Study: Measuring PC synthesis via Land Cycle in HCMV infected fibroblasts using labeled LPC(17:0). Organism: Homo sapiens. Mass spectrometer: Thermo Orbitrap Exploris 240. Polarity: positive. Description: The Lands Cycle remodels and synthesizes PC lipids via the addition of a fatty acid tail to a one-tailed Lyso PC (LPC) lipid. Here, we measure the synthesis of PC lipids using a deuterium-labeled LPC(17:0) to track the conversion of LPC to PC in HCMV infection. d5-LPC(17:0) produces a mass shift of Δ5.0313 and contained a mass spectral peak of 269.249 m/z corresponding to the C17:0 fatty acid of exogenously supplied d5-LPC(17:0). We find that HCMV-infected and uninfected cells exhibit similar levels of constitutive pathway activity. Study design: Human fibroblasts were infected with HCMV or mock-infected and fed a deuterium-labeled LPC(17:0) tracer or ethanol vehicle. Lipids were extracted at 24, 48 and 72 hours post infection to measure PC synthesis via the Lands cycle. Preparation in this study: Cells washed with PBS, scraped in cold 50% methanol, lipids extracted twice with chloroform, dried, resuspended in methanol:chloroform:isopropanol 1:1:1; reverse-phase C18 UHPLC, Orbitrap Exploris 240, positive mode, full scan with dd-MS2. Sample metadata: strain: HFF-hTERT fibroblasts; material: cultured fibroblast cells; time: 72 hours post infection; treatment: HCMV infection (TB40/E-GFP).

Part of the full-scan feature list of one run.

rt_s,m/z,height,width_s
584,918.7754,1.4e5,8
584,826.6572,1.1e5,12
584,843.7062,1.0e5,14
584,1014.8694,5.3e5,14
584,734.6292,1.8e5,15
584,667.6230,1.4e5,6
584,746.5834,1.1e5,6
584,884.7352,1.1e5,16
584,1001.7739,1.1e5,3
585,888.7660,8.8e5,15
585,919.7364,3.6e5,18
585,689.5683,1.9e5,22
585,722.6290,1.4e5,13
586,453.3938,9.9e5,19
586,771.5722,9.2e5,19
586,998.8745,6.6e5,10
586,681.6035,6.3e5,18
586,822.7183,6.0e5,14
586,868.7592,2.9e5,13
586,944.8273,2.5e5,13
586,511.4628,2.4e5,18
586,1382.2364,2.0e5,8
586,757.6747,2.0e5,13
586,872.7374,1.8e5,8
586,844.7062,1.5e5,10
586,957.8317,1.4e5,4
586,907.8154,1.3e5,14
586,912.7415,1.3e5,6
586,956.8263,1.2e5,28
586,865.6879,1.1e5,9
586,750.5598,1.0e5,3
586,616.5044,1.0e5,6
586,972.8217,9.7e4,13
586,972.8595,2.7e5,16
586,850.7131,1.5e5,10
587,678.6762,4.9e5,5
587,788.5635,2.7e5,18
587,800.6949,1.9e5,14
587,765.5535,1.3e5,17
587,719.5588,7.3e5,19
587,660.6642,2.6e5,4
587,925.7448,2.0e5,24
587,721.5620,1.4e5,10
588,920.3119,4.6e5,5
588,964.8533,1.4e5,14
588,840.5642,1.3e5,16
589,880.7588,4.3e5,10
589,682.6062,3.4e5,17
589,878.7538,2.7e5,5
589,864.7081,1.5e5,8
589,913.7441,1.3e5,8
589,393.2908,1.1e5,10
590,760.6450,1.0e6,14
590,910.7497,9.8e5,18
590,814.7136,9.1e5,11
590,840.7304,7.0e5,13
590,398.3347,5.4e5,20
590,1249.3766,5.2e5,4
590,478.3890,4.4e5,4
590,1248.3755,4.2e5,5
590,924.7405,3.9e5,19
590,845.7434,3.5e5,9
590,764.5742,3.1e5,46
590,874.7221,3.0e5,10
590,898.8066,2.5e5,11
590,894.7745,2.3e5,13
590,756.6708,2.2e5,13
590,924.8222,2.1e5,15
590,932.8273,2.1e5,10
590,909.7939,1.7e5,11
590,936.8210,1.7e5,6
590,866.7188,1.6e5,7
590,907.5472,1.6e5,19
590,1346.1663,1.5e5,11
590,765.6019,1.5e5,14
590,948.8590,1.5e5,14
590,732.6533,1.5e5,38
590,852.7638,1.4e5,17
590,965.8575,1.4e5,10
590,479.3196,1.4e5,24
590,1088.9067,1.3e5,18
590,572.4369,1.3e5,62
590,984.8584,1.2e5,19
590,629.5534,1.1e5,31
590,980.8277,1.1e5,16
590,818.7240,1.1e5,18
590,802.6932,1.1e5,11
590,967.8205,9.7e4,6
591,890.7802,6.4e5,20
591,848.7335,4.3e5,9
591,710.6295,2.7e5,14
591,994.8431,2.4e5,18
591,865.7681,1.7e5,13
591,689.6489,1.6e5,11
591,830.7255,1.3e5,11
591,1058.7511,1.3e5,6
591,884.7905,1.1e5,24
591,944.7901,9.7e4,16
591,666.5725,4.3e5,48
591,794.7232,3.2e5,14
591,920.7409,2.6e5,16
591,950.7555,1.7e5,16
591,819.6686,1.5e5,9
591,968.8246,1.1e5,10
591,764.6396,1.0e5,10
591,464.3732,9.9e4,8
592,869.7221,2.0e5,11
592,624.5930,1.8e5,20
592,845.6851,1.4e5,13
592,816.7170,1.1e5,9
592,681.6946,1.0e5,14
592,429.0886,9.5e4,11
592,670.6339,3.4e5,6
592,724.7174,2.6e5,14
592,766.6904,1.6e5,13
592,875.7271,1.4e5,7
593,906.7760,8.9e5,11
593,665.5696,7.4e5,75
593,891.7840,4.8e5,18
593,844.7393,4.1e5,14
593,635.5974,4.0e5,4
593,729.6004,3.7e5,13
593,990.8693,3.1e5,11
593,675.5906,2.8e5,4
593,754.7278,2.5e5,7
593,762.6525,1.7e5,14
593,951.7608,1.2e5,23
593,871.6994,1.1e5,13
593,949.8241,1.1e5,13
594,669.4406,1.6e5,15
594,870.7250,1.3e5,16
594,912.7335,1.0e5,3
594,589.4862,1.0e5,31
594,1391.9786,2.0e5,10
595,696.6501,1.9e5,8
596,808.7389,8.9e5,13
596,680.6919,1.9e5,15
596,855.7460,1.3e5,21
596,866.7460,4.5e5,14
596,836.7338,3.1e5,19
596,974.8745,3.0e5,18
596,702.6619,2.6e5,26
596,1390.9750,2.2e5,10
596,991.8727,1.9e5,14
596,951.8415,1.7e5,19
596,1395.9298,1.3e5,9
596,451.4873,1.2e5,3
596,977.8554,1.1e5,13
597,709.6585,1.4e5,14
598,774.7357,1.4e5,4
600,916.7968,9.1e5,22
600,926.7571,7.8e5,16
600,1016.8852,5.1e5,11
600,1000.8910,4.7e5,19
600,789.8003,4.0e5,15
600,895.7368,3.0e5,19
600,937.7474,2.9e5,13
600,892.7600,2.9e5,7
600,811.7579,2.4e5,6
600,882.7762,2.4e5,12
600,950.8376,2.3e5,21
600,774.7814,2.1e5,14
600,731.6164,1.6e5,6
600,826.7142,1.5e5,11
600,288.9220,1.2e5,96
600,493.3890,9.5e4,12
601,689.6829,2.3e5,16
601,798.6846,1.6e5,9
601,667.5737,1.2e5,26
602,748.6459,1.1e5,15
603,915.7674,5.5e5,5
603,938.7507,2.0e5,13
603,999.8637,1.8e5,6
603,916.2644,1.8e5,4
603,722.6666,1.5e5,7
603,1416.9906,1.4e5,9
603,920.7259,1.2e5,6
603,974.8369,9.8e4,15
603,806.7208,9.7e4,27
603,889.7111,2.6e5,6
604,727.6837,2.1e5,14
604,788.7970,7.0e5,14
604,968.8495,6.2e5,6
604,744.7081,6.1e5,52
604,820.7391,3.9e5,12
604,1001.8939,3.4e5,16
604,921.7519,2.7e5,20
604,954.8354,1.6e5,4
604,920.7921,1.5e5,8
604,520.4361,1.4e5,107
604,986.8749,1.3e5,13
604,738.7337,1.2e5,11
604,984.8472,1.1e5,6
604,926.8007,9.8e4,6
605,950.8748,1.0e5,18
607,728.6879,1.5e5,16
607,694.7073,1.1e5,10
608,736.6454,6.7e5,13
608,741.6008,1.3e5,12
608,730.6925,1.2e5,37
608,994.3303,3.9e5,4
608,866.7802,2.3e5,21
608,1322.3952,1.9e5,4
608,746.7108,1.2e5,33
609,414.2701,1.2e5,100
609,383.3309,1.5e5,6
611,1392.9901,1.9e5,11
612,862.7497,3.3e5,21
612,686.6386,2.7e5,41
612,767.6164,1.9e5,10
612,992.8850,1.6e5,12
612,799.8125,1.4e5,3
612,946.8065,1.1e5,13
612,825.7373,9.8e4,11
613,850.7497,2.9e5,11
613,615.5030,1.8e5,73
613,657.6038,6.1e5,105
613,846.7550,6.0e5,10
613,868.7614,5.5e5,12
613,908.7914,3.9e5,11
613,813.2437,2.2e5,4
613,871.7367,2.1e5,8
613,812.2443,2.1e5,4
613,934.8434,1.8e5,4
613,958.8430,1.6e5,4
613,630.6179,1.5e5,6
613,811.2446,1.5e5,3
613,832.7408,1.5e5,14
613,1278.4076,1.3e5,3
613,937.8236,1.3e5,8
613,873.7151,1.3e5,13
613,1606.4562,1.1e5,3
614,861.5738,1.0e5,9
616,892.7961,6.9e5,14
616,842.7454,3.1e5,14
616,1445.9438,2.0e5,6
616,640.5944,1.5e5,43
616,955.2715,1.4e5,3
616,954.8135,1.2e5,8
616,956.8260,1.2e5,9
616,616.5046,1.1e5,29
616,828.7289,9.8e4,11
616,1107.8049,9.8e4,6
616,799.6038,6.7e5,9
616,747.5902,6.6e5,9
616,709.6346,4.9e5,9
616,1423.9617,4.0e5,8
616,976.8904,3.0e5,14
616,671.6203,2.7e5,77
616,952.7728,2.4e5,7
616,952.8525,2.2e5,6
616,784.7011,2.1e5,8
616,863.7530,2.1e5,18
616,717.6008,1.7e5,12
616,946.8434,1.6e5,20
616,450.3578,1.6e5,115
616,867.5902,1.5e5,10
616,783.6920,1.4e5,9
616,935.5781,1.3e5,8
616,935.8470,1.2e5,13
616,962.8736,1.2e5,6
616,926.8375,1.1e5,14
616,793.5862,1.0e5,9
616,409.1622,9.7e4,92
617,699.6514,8.3e5,70
617,481.4251,7.7e5,8
617,453.3938,6.8e5,9
617,740.6760,5.0e5,9
617,895.7788,2.9e5,7
617,764.5741,2.8e5,3
617,750.6609,2.7e5,8
617,809.7425,2.4e5,6
617,816.5947,2.4e5,9
617,789.5744,2.0e5,9
617,982.8430,1.9e5,3
617,939.7653,1.8e5,6
617,800.6762,1.5e5,10
617,1443.0064,1.2e5,14
617,341.2687,9.7e4,70
618,996.8587,1.0e6,6
618,565.5190,9.5e5,9
618,934.8068,6.1e5,8
618,917.7204,3.5e5,8
618,1003.9088,3.3e5,9
618,897.7524,3.1e5,8
618,923.7673,2.8e5,11
618,1018.9009,2.2e5,7
618,824.7335,2.0e5,16
618,493.3890,1.9e5,3
618,1401.9793,1.8e5,6
618,876.7644,1.7e5,8
618,838.7489,1.7e5,7
618,976.8522,1.4e5,10
618,1121.8922,1.4e5,4
618,1116.9379,1.3e5,6
618,878.7797,1.2e5,9
618,371.1013,1.2e5,5
618,960.8586,1.1e5,12
618,945.8288,1.1e5,7
618,1467.9264,1.0e5,8
618,672.6034,9.8e4,22
618,1447.9556,1.5e5,11
618,868.7950,1.5e5,6
618,868.5949,1.1e5,8
619,979.8722,1.3e5,6
619,782.6886,1.3e5,9
619,988.8900,1.2e5,11
620,894.7759,6.1e5,6
620,1002.9057,4.9e5,7
620,698.6657,3.3e5,6
620,752.7485,2.9e5,7
620,708.7232,2.2e5,8
620,663.6291,1.9e5,6
620,679.5645,1.8e5,9
620,714.6521,1.7e5,11
620,782.7580,1.5e5,8
620,702.5433,1.3e5,4
620,835.7573,1.1e5,8
620,977.8562,1.0e5,21
620,880.7954,1.1e5,9
621,751.6643,1.7e5,9
621,703.6218,1.4e5,5
621,923.8101,9.9e4,13
621,788.6764,9.8e4,14
621,724.6820,2.0e5,8
622,843.7484,1.5e5,14
622,729.6386,9.8e4,9
623,1445.0214,2.6e5,13
623,808.7755,1.2e5,8
623,626.6084,1.0e5,13
624,1449.9755,1.2e5,15
625,757.6326,2.0e5,10
625,864.7655,2.7e5,31
625,1446.0260,1.9e5,13
625,922.8067,1.4e5,14
626,1396.4142,1.1e5,4
626,794.7244,9.8e4,10
627,1068.3494,3.0e5,4
627,849.2543,2.1e5,4
627,848.2542,1.2e5,3
628,738.6611,8.2e5,9
628,758.7242,7.5e5,51
628,822.7557,7.0e5,8
628,836.7731,6.8e5,9
628,928.7718,3.7e5,17
628,639.5911,2.5e5,117
628,679.5855,2.4e5,99
628,479.5188,2.4e5,4
628,910.8076,2.0e5,6
628,865.7686,1.6e5,34
628,743.6164,1.6e5,8
628,978.9063,1.5e5,13
628,826.7154,1.5e5,6
628,776.6769,1.5e5,9
628,948.8590,1.5e5,25
628,1433.0217,1.5e5,8
628,989.7832,1.3e5,4
628,689.6920,1.3e5,10
628,496.5452,9.9e4,4
628,629.5543,9.5e4,42
628,895.8149,1.6e5,13
628,760.7279,1.6e5,27
628,750.6970,1.2e5,5
629,958.8432,1.3e5,11
629,1062.9625,1.1e5,10
630,911.8114,1.3e5,7
630,996.8812,6.3e5,4
630,942.7969,5.5e5,5
630,972.8594,5.3e5,8
630,759.7267,4.9e5,51
630,954.7886,3.1e5,15
630,893.7207,2.6e5,8
630,894.8117,2.5e5,16
630,1026.8913,2.5e5,4
630,978.8679,2.2e5,21
630,1421.0200,2.1e5,13
630,917.7432,2.1e5,5
630,982.8654,1.9e5,3
630,948.8207,1.9e5,10
630,947.7529,1.6e5,5
630,860.7720,1.6e5,8
630,1471.0368,1.5e5,11
630,715.7082,1.5e5,8
630,846.8389,1.3e5,4
630,717.6796,1.0e5,10
630,1032.9122,9.7e4,8
631,896.7460,1.8e5,6
631,812.6551,3.6e5,6
633,722.7391,1.1e5,8
633,770.6355,1.0e5,8
633,533.5293,1.4e5,22
634,870.7785,1.0e5,6
635,848.7707,7.9e5,9
635,735.6290,4.0e5,9
635,919.7362,2.9e5,11
635,769.6320,2.1e5,9
635,1422.0258,1.8e5,11
635,834.7548,1.6e5,9
635,550.5560,1.1e5,23
636,802.6924,1.2e5,9
